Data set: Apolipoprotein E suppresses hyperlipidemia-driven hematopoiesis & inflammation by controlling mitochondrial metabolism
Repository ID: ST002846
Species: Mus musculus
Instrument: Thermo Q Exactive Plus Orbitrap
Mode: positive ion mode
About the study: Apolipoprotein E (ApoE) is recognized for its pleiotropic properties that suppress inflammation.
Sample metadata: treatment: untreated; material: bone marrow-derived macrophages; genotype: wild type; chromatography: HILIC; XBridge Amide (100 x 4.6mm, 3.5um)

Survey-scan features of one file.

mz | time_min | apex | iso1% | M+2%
158.9220 | 12.40 | 1.2e5 | - | -
438.1716 | 12.40 | 1.1e5 | - | -
505.1032 | 12.40 | 1.1e5 | - | -
187.0043 | 12.40 | 8.8e4 | - | -
246.9333 | 12.40 | 5.9e4 | - | -
374.9625 | 12.40 | 5.7e4 | - | -
160.9014 | 12.40 | 5.4e4 | - | -
142.9481 | 12.43 | 5.4e5 | - | -
78.9557 | 12.43 | 1.7e5 | - | -
104.9887 | 12.43 | 1.3e5 | - | -
180.9038 | 12.43 | 8.6e4 | - | -
380.1040 | 12.43 | 7.6e4 | - | -
278.9554 | 12.43 | 5.4e4 | - | -
166.0515 | 12.43 | 5.3e4 | - | -
221.0768 | 12.46 | 5.5e5 | - | -
511.0965 | 12.46 | 2.0e5 | - | -
183.9745 | 12.46 | 1.5e5 | - | -
533.0788 | 12.46 | 8.6e4 | - | -
347.3167 | 12.46 | 8.5e4 | - | -
265.0409 | 12.46 | 6.1e4 | - | -
243.0589 | 12.46 | 6.0e4 | - | -
637.1355 | 12.49 | 1.3e6 | 23 | 6
336.1400 | 12.49 | 8.9e5 | - | -
489.1146 | 12.49 | 7.9e5 | 16 | -
659.1176 | 12.49 | 5.1e5 | 22 | -
358.1219 | 12.49 | 3.4e5 | - | -
681.0984 | 12.49 | 1.9e5 | - | -
357.0554 | 12.49 | 1.3e5 | - | -
675.0906 | 12.49 | 7.7e4 | - | -
324.0588 | 12.52 | 6.3e5 | 10 | -
335.0736 | 12.52 | 3.5e5 | - | -
757.0839 | 12.52 | 1.4e5 | - | -
653.1097 | 12.52 | 1.3e5 | - | -
262.8974 | 12.52 | 1.0e5 | - | -
68.3487 | 12.52 | 7.6e4 | - | -
222.8791 | 12.52 | 7.6e4 | - | -
319.0164 | 12.52 | 6.4e4 | - | -
360.1272 | 12.52 | 6.3e4 | - | -
171.1856 | 12.52 | 5.8e4 | - | -
375.0981 | 12.54 | 2.4e5 | - | -
170.0924 | 12.54 | 1.9e5 | - | -
246.9235 | 12.54 | 1.6e5 | - | -
304.0612 | 12.54 | 1.2e5 | - | -
331.0610 | 12.54 | 9.3e4 | - | -
112.0506 | 12.54 | 8.5e4 | - | -
289.0713 | 12.54 | 8.0e4 | - | -
164.9205 | 12.57 | 1.5e6 | - | -
130.0499 | 12.57 | 1.2e6 | - | -
175.1078 | 12.57 | 7.5e5 | - | -
180.8944 | 12.57 | 6.0e5 | - | -
257.0421 | 12.57 | 3.3e5 | - | -
291.1186 | 12.57 | 2.9e5 | - | -
284.8697 | 12.57 | 2.7e5 | - | -
395.1953 | 12.57 | 2.6e5 | - | -
239.0315 | 12.57 | 2.4e5 | - | -
297.0345 | 12.57 | 2.3e5 | - | -
735.1023 | 12.57 | 2.2e5 | 24 | -
301.1869 | 12.57 | 1.9e5 | - | -
300.8436 | 12.57 | 1.8e5 | - | -
324.1582 | 12.57 | 1.6e5 | - | -
192.0396 | 12.57 | 1.6e5 | - | -
205.9470 | 12.57 | 1.6e5 | - | -
208.1181 | 12.57 | 9.8e4 | - | -
193.1183 | 12.57 | 9.8e4 | - | -
196.0732 | 12.57 | 8.9e4 | - | -
196.8684 | 12.57 | 8.7e4 | - | -
171.0764 | 12.57 | 8.7e4 | - | -
166.9163 | 12.57 | 6.5e4 | - | -
393.1687 | 12.57 | 5.2e4 | - | -
219.0975 | 12.57 | 5.1e4 | - | -
306.8516 | 12.57 | 5.0e4 | - | -
160.9091 | 12.57 | 5.0e4 | - | -
101.0710 | 12.60 | 1.2e6 | - | -
278.8617 | 12.60 | 7.4e5 | - | -
170.0811 | 12.60 | 4.2e5 | - | -
382.8367 | 12.60 | 2.8e5 | - | -
398.8107 | 12.60 | 1.9e5 | - | -
240.9059 | 12.60 | 1.9e5 | - | -
252.1442 | 12.60 | 1.7e5 | - | -
264.8837 | 12.60 | 1.5e5 | - | -
377.8815 | 12.60 | 1.5e5 | - | -
294.8355 | 12.60 | 1.4e5 | - | -
162.1125 | 12.60 | 1.3e5 | - | -
194.1023 | 12.60 | 1.3e5 | - | -
296.0974 | 12.60 | 1.1e5 | - | -
311.1341 | 12.60 | 1.1e5 | - | -
259.9283 | 12.60 | 1.1e5 | - | -
303.9143 | 12.60 | 8.1e4 | - | -
222.0794 | 12.60 | 7.7e4 | - | -
165.1135 | 12.60 | 7.4e4 | - | -
404.8183 | 12.60 | 7.3e4 | - | -
280.1211 | 12.60 | 7.2e4 | - | -
274.9594 | 12.60 | 6.6e4 | - | -
281.9329 | 12.60 | 5.3e4 | - | -
293.0978 | 12.63 | 1.3e6 | 13 | -
137.9832 | 12.63 | 1.2e6 | - | -
252.9771 | 12.63 | 1.1e6 | - | -
133.0278 | 12.63 | 7.7e5 | - | -
199.9391 | 12.63 | 3.4e5 | - | -
248.0218 | 12.63 | 3.1e5 | - | -
224.9916 | 12.63 | 3.0e5 | - | -
273.9064 | 12.63 | 2.7e5 | - | -
174.8865 | 12.63 | 2.0e5 | - | -
180.0878 | 12.63 | 1.9e5 | - | -
235.9504 | 12.63 | 1.8e5 | - | -
153.9571 | 12.63 | 1.8e5 | - | -
144.9343 | 12.63 | 1.7e5 | - | -
179.0096 | 12.63 | 1.6e5 | - | -
372.9262 | 12.63 | 1.3e5 | - | -
260.0014 | 12.63 | 1.1e5 | - | -
160.9109 | 12.63 | 1.0e5 | - | -
280.8584 | 12.63 | 9.8e4 | - | -
256.8797 | 12.63 | 8.7e4 | - | -
310.1131 | 12.66 | 3.7e5 | - | -
243.1339 | 12.66 | 2.9e5 | - | -
266.1055 | 12.66 | 2.3e5 | - | -
312.1553 | 12.66 | 1.9e5 | - | -
302.0634 | 12.66 | 1.0e5 | - | -
260.1605 | 12.66 | 9.6e4 | - | -
146.1175 | 12.66 | 7.1e4 | - | -
300.2015 | 12.66 | 7.0e4 | - | -
241.1181 | 12.66 | 6.1e4 | - | -
275.0948 | 12.66 | 5.7e4 | - | -
198.1122 | 12.66 | 5.4e4 | - | -
290.0203 | 12.69 | 1.1e6 | - | -
247.1665 | 12.69 | 8.4e5 | 12 | -
190.1073 | 12.69 | 5.9e5 | - | -
337.1424 | 12.69 | 5.4e5 | 12 | -
312.0022 | 12.69 | 5.3e5 | - | -
331.9922 | 12.69 | 5.1e5 | - | -
369.9479 | 12.69 | 5.1e5 | - | -
248.0349 | 12.69 | 4.8e5 | - | -
252.1078 | 12.69 | 4.5e5 | - | -
120.0656 | 12.69 | 4.0e5 | - | -
294.1546 | 12.69 | 3.5e5 | - | -
308.0909 | 12.69 | 3.5e5 | - | -
473.9233 | 12.69 | 3.5e5 | - | -
280.1389 | 12.69 | 3.4e5 | - | -
278.1055 | 12.69 | 3.1e5 | - | -
279.6860 | 12.69 | 2.4e5 | - | -
148.0797 | 12.69 | 1.7e5 | - | -
364.1418 | 12.69 | 1.7e5 | - | -
397.1447 | 12.69 | 1.5e5 | - | -
408.1791 | 12.69 | 1.5e5 | - | -
451.9413 | 12.69 | 1.4e5 | - | -
238.0919 | 12.69 | 1.4e5 | - | -
428.1759 | 12.69 | 1.4e5 | - | -
439.1558 | 12.69 | 1.4e5 | - | -
543.0281 | 12.69 | 1.4e5 | - | -
190.1436 | 12.69 | 1.3e5 | - | -
308.1158 | 12.69 | 1.3e5 | - | -
234.0973 | 12.69 | 1.2e5 | - | -
381.1684 | 12.69 | 1.0e5 | - | -
198.0526 | 12.69 | 9.1e4 | - | -
220.0813 | 12.69 | 8.7e4 | - | -
275.9913 | 12.69 | 7.6e4 | - | -
189.0578 | 12.69 | 7.3e4 | - | -
212.1278 | 12.69 | 6.8e4 | - | -
314.1705 | 12.69 | 6.1e4 | - | -
388.2539 | 12.69 | 6.1e4 | - | -
344.2276 | 12.69 | 5.9e4 | - | -
164.1281 | 12.69 | 5.3e4 | - | -
204.1229 | 12.69 | 5.2e4 | - | -
118.0863 | 12.72 | 1.3e6 | - | -
213.0402 | 12.72 | 9.5e5 | - | -
447.0672 | 12.72 | 8.3e5 | 10 | -
565.0096 | 12.72 | 3.8e5 | - | -
191.0663 | 12.72 | 3.1e5 | - | -
231.9883 | 12.72 | 3.1e5 | - | -
375.9558 | 12.72 | 3.0e5 | - | -
275.0518 | 12.72 | 2.5e5 | - | -
248.0878 | 12.72 | 2.3e5 | - | -
461.0350 | 12.72 | 2.2e5 | - | -
422.1949 | 12.72 | 2.2e5 | 23 | -
170.0924 | 12.72 | 2.1e5 | - | -
270.0963 | 12.72 | 1.8e5 | - | -
133.0738 | 12.72 | 1.6e5 | - | -
195.0168 | 12.72 | 1.5e5 | - | -
506.2776 | 12.72 | 1.4e5 | - | -
235.0219 | 12.72 | 1.3e5 | - | -
469.0491 | 12.72 | 1.2e5 | - | -
391.9297 | 12.72 | 9.8e4 | - | -
122.9950 | 12.72 | 9.1e4 | - | -
189.1233 | 12.72 | 5.9e4 | - | -
156.0767 | 12.74 | 1.2e6 | - | -
256.0069 | 12.74 | 1.0e6 | - | -
212.0536 | 12.74 | 5.9e5 | - | -
136.0482 | 12.74 | 5.1e5 | - | -
634.1134 | 12.74 | 3.6e5 | - | -
212.0515 | 12.74 | 3.5e5 | - | -
367.0774 | 12.74 | 3.1e5 | - | -
656.0956 | 12.74 | 2.9e5 | - | -
467.0424 | 12.74 | 2.8e5 | - | -
212.0566 | 12.74 | 2.2e5 | - | -
338.0097 | 12.74 | 1.3e5 | - | -
334.1368 | 12.74 | 1.3e5 | - | -
296.1161 | 12.74 | 1.2e5 | - | -
212.0265 | 12.74 | 1.1e5 | - | -
194.0325 | 12.74 | 9.5e4 | - | -
658.1015 | 12.74 | 9.1e4 | - | -
446.1349 | 12.74 | 8.2e4 | - | -
449.0318 | 12.74 | 7.5e4 | - | -
350.1110 | 12.74 | 6.0e4 | - | -
370.2076 | 12.74 | 5.9e4 | - | -
457.1607 | 12.74 | 5.9e4 | - | -
287.0921 | 12.74 | 5.4e4 | - | -
359.1242 | 12.77 | 6.3e5 | 15 | -
253.9703 | 12.77 | 6.1e5 | - | -
375.0980 | 12.77 | 2.9e5 | - | -
430.1613 | 12.77 | 2.0e5 | - | -
402.0977 | 12.77 | 1.8e5 | - | -
277.9887 | 12.77 | 1.6e5 | - | -
221.0032 | 12.77 | 1.5e5 | - | -
304.0610 | 12.77 | 1.4e5 | - | -
212.1491 | 12.77 | 1.3e5 | - | -
152.0220 | 12.77 | 1.2e5 | - | -
154.0586 | 12.77 | 1.2e5 | - | -
489.0243 | 12.77 | 1.1e5 | - | -
280.1877 | 12.77 | 8.3e4 | - | -
271.9807 | 12.77 | 8.2e4 | - | -
291.0165 | 12.77 | 7.0e4 | - | -
234.0353 | 12.77 | 5.8e4 | - | -
84.0808 | 12.77 | 5.3e4 | - | -
257.1973 | 12.80 | 2.2e5 | - | -
389.0595 | 12.80 | 1.6e5 | - | -
313.9654 | 12.80 | 1.1e5 | - | -
293.9629 | 12.80 | 7.0e4 | - | -
178.0239 | 12.83 | 1.5e6 | - | -
157.1699 | 12.83 | 6.2e5 | 10 | -
193.9979 | 12.83 | 2.4e5 | - | -
353.9837 | 12.83 | 9.9e4 | - | -
228.0218 | 12.83 | 8.6e4 | - | -
411.0414 | 12.83 | 7.7e4 | - | -
246.1811 | 12.83 | 7.4e4 | - | -
800.0775 | 12.83 | 6.2e4 | - | -
259.9784 | 12.83 | 6.0e4 | - | -
268.9984 | 12.86 | 1.0e6 | 7 | -
589.0436 | 12.86 | 6.7e5 | 18 | -
200.0059 | 12.86 | 4.9e5 | - | -
422.0358 | 12.86 | 2.6e5 | - | -
611.0248 | 12.86 | 2.5e5 | - | -
405.0089 | 12.86 | 2.3e5 | - | -
219.0504 | 12.86 | 2.3e5 | - | -
157.0453 | 12.86 | 2.0e5 | 19 | -
215.9799 | 12.86 | 1.4e5 | - | -
221.9879 | 12.86 | 9.9e4 | - | -
605.0177 | 12.86 | 8.4e4 | - | -
626.9986 | 12.86 | 7.1e4 | - | -
104.9887 | 12.86 | 6.8e4 | - | -
567.0610 | 12.86 | 5.4e4 | - | -
164.9300 | 12.89 | 1.6e5 | - | -
80.9479 | 12.91 | 3.9e5 | - | -
162.9509 | 12.91 | 6.6e4 | - | -
104.9960 | 12.91 | 5.8e4 | - | -
324.0588 | 12.94 | 4.7e5 | 11 | -
291.0820 | 12.94 | 3.0e5 | - | -
62.9819 | 12.94 | 1.7e5 | - | -
313.0638 | 12.94 | 1.6e5 | - | -
331.0446 | 12.94 | 1.3e5 | - | -
351.0015 | 12.94 | 1.0e5 | - | -
206.9875 | 12.94 | 8.0e4 | - | -
134.9665 | 12.94 | 6.2e4 | - | -
315.0671 | 12.94 | 6.0e4 | - | -
128.9535 | 12.97 | 6.5e5 | - | -
142.9480 | 12.97 | 4.2e5 | - | -
284.9723 | 12.97 | 3.1e5 | - | -
144.9275 | 12.97 | 2.6e5 | - | -
262.9816 | 12.97 | 2.2e5 | - | -
78.9557 | 12.97 | 1.8e5 | - | -
218.9431 | 12.97 | 1.6e5 | - | -
346.0404 | 12.97 | 1.5e5 | - | -
82.9449 | 12.97 | 1.3e5 | - | -
158.9220 | 12.97 | 1.3e5 | - | -
106.9715 | 12.97 | 1.2e5 | - | -
226.9876 | 12.97 | 1.0e5 | - | -
344.9842 | 12.97 | 9.8e4 | - | -
180.9038 | 12.97 | 8.3e4 | - | -
122.9455 | 12.97 | 6.0e4 | - | -
241.0311 | 13.00 | 1.8e5 | - | -
238.0379 | 13.00 | 1.4e5 | - | -
347.3166 | 13.00 | 1.1e5 | - | -
198.1726 | 13.06 | 6.3e4 | - | -
450.0183 | 13.09 | 5.7e5 | 10 | -
142.0205 | 13.09 | 3.7e5 | - | -
142.0189 | 13.09 | 1.6e5 | - | -
267.9933 | 13.09 | 7.9e4 | - | -
124.9375 | 13.09 | 6.2e4 | - | -
749.2793 | 13.09 | 5.7e4 | - | -
319.0426 | 13.09 | 4.9e4 | - | -
142.0451 | 13.11 | 8.0e4 | - | -
142.0212 | 13.14 | 4.5e5 | - | -
142.0310 | 13.14 | 3.0e5 | - | -
143.0236 | 13.14 | 2.0e5 | - | -
145.0970 | 13.14 | 1.7e5 | - | -
227.0167 | 13.14 | 1.4e5 | - | -
591.0373 | 13.14 | 1.4e5 | - | -
142.0339 | 13.14 | 1.4e5 | - | -
353.0619 | 13.14 | 1.3e5 | - | -
142.0169 | 13.14 | 1.1e5 | - | -
142.0356 | 13.14 | 1.0e5 | - | -
142.0069 | 13.14 | 8.7e4 | - | -
498.2193 | 13.14 | 6.6e4 | - | -
142.3787 | 13.14 | 6.2e4 | - | -
142.0141 | 13.14 | 5.9e4 | - | -
241.9855 | 13.14 | 5.7e4 | - | -
179.9822 | 13.17 | 1.4e6 | 3 | 7
143.0297 | 13.17 | 1.3e6 | - | -
201.9641 | 13.17 | 1.1e6 | - | -
327.0090 | 13.17 | 7.1e5 | - | -
424.0642 | 13.17 | 6.9e5 | 7 | -
446.0462 | 13.17 | 4.9e5 | - | -
207.9721 | 13.17 | 4.0e5 | - | -
569.0549 | 13.17 | 3.6e5 | 15 | -
348.9907 | 13.17 | 2.6e5 | - | -
590.0888 | 13.17 | 2.5e5 | - | -
223.9460 | 13.17 | 2.1e5 | - | -
342.9829 | 13.17 | 2.1e5 | - | -
321.0010 | 13.17 | 2.1e5 | - | -
161.9927 | 13.17 | 2.0e5 | - | -
364.0649 | 13.17 | 2.0e5 | - | -
468.0281 | 13.17 | 2.0e5 | - | -
356.0756 | 13.17 | 1.7e5 | - | -
631.1479 | 13.17 | 1.6e5 | - | -
283.9670 | 13.17 | 1.5e5 | - | -
171.1855 | 13.17 | 1.5e5 | - | -
281.0209 | 13.17 | 1.3e5 | - | -
472.0001 | 13.17 | 1.3e5 | - | -
565.0827 | 13.17 | 1.2e5 | - | -
364.9648 | 13.17 | 1.2e5 | - | -
397.1020 | 13.17 | 1.1e5 | - | -
220.0035 | 13.17 | 1.1e5 | - | -
465.9923 | 13.17 | 1.1e5 | - | -
490.0107 | 13.17 | 1.1e5 | - | -
217.9380 | 13.17 | 1.1e5 | - | -
444.0311 | 13.17 | 1.0e5 | - | -
587.0654 | 13.17 | 8.8e4 | - | -
297.0609 | 13.17 | 8.7e4 | - | -
305.9488 | 13.17 | 8.3e4 | - | -
710.0724 | 13.17 | 8.1e4 | - | -
439.1556 | 13.17 | 7.5e4 | - | -
375.0439 | 13.17 | 7.2e4 | - | -
147.1623 | 13.17 | 6.8e4 | - | -
203.9623 | 13.17 | 6.6e4 | - | -
613.0182 | 13.17 | 6.6e4 | - | -
261.9762 | 13.17 | 6.1e4 | - | -
484.0019 | 13.17 | 6.1e4 | - | -
609.0473 | 13.17 | 5.8e4 | - | -
289.9748 | 13.17 | 5.3e4 | - | -
306.0751 | 13.17 | 5.1e4 | - | -
337.1714 | 13.20 | 2.7e5 | - | -
142.0854 | 13.20 | 1.2e5 | - | -
265.0434 | 13.20 | 8.3e4 | - | -
166.0127 | 13.20 | 8.0e4 | - | -
400.1445 | 13.20 | 7.4e4 | - | -
214.0474 | 13.20 | 7.2e4 | - | -
164.0011 | 13.20 | 6.4e4 | - | -
262.0263 | 13.20 | 6.4e4 | - | -
612.0696 | 13.20 | 5.7e4 | - | -
350.1108 | 13.20 | 5.3e4 | - | -
732.0550 | 13.20 | 4.9e4 | - | -
192.0502 | 13.26 | 5.1e5 | - | -
393.2091 | 13.28 | 7.1e4 | - | -
398.1286 | 13.28 | 6.6e4 | - | -
278.0636 | 13.28 | 5.5e4 | - | -
243.9489 | 13.31 | 1.1e5 | - | -
164.0740 | 13.31 | 6.4e4 | - | -
277.1030 | 13.34 | 2.1e5 | - | -
153.0634 | 13.34 | 1.6e5 | - | -
259.9228 | 13.37 | 6.3e4 | - | -
223.0746 | 13.40 | 6.6e4 | - | -
219.1339 | 13.40 | 5.2e4 | - | -
433.1215 | 13.43 | 5.2e4 | - | -
198.0274 | 13.46 | 3.9e5 | - | -
220.0094 | 13.46 | 7.8e4 | - | -
320.1086 | 13.46 | 6.8e4 | - | -
340.0806 | 13.48 | 3.2e5 | - | -
362.0625 | 13.48 | 8.0e4 | - | -
303.0473 | 13.48 | 5.6e4 | - | -
263.0874 | 13.54 | 8.8e5 | 9 | -
285.0692 | 13.54 | 1.8e5 | - | -
258.9802 | 13.54 | 9.8e4 | - | -
378.0168 | 13.54 | 7.5e4 | - | -
445.0983 | 13.54 | 5.8e4 | - | -
240.9755 | 13.54 | 5.1e4 | - | -
236.9981 | 13.57 | 4.6e5 | - | -
326.0609 | 13.57 | 3.0e5 | - | -
252.9721 | 13.57 | 2.2e5 | - | -
331.0069 | 13.57 | 1.4e5 | - | -
316.0510 | 13.57 | 8.8e4 | - | -
199.1442 | 13.57 | 7.8e4 | - | -
342.0348 | 13.57 | 7.1e4 | - | -
165.0136 | 13.57 | 6.7e4 | - | -
274.9539 | 13.57 | 6.3e4 | - | -
298.1372 | 13.60 | 5.5e5 | 12 | -
399.1442 | 13.60 | 2.9e5 | 21 | -
186.0162 | 13.60 | 2.2e5 | - | -
338.0760 | 13.60 | 1.8e5 | - | -
320.1188 | 13.60 | 9.2e4 | - | -
205.1183 | 13.60 | 8.0e4 | - | -
314.1112 | 13.63 | 9.6e4 | - | -
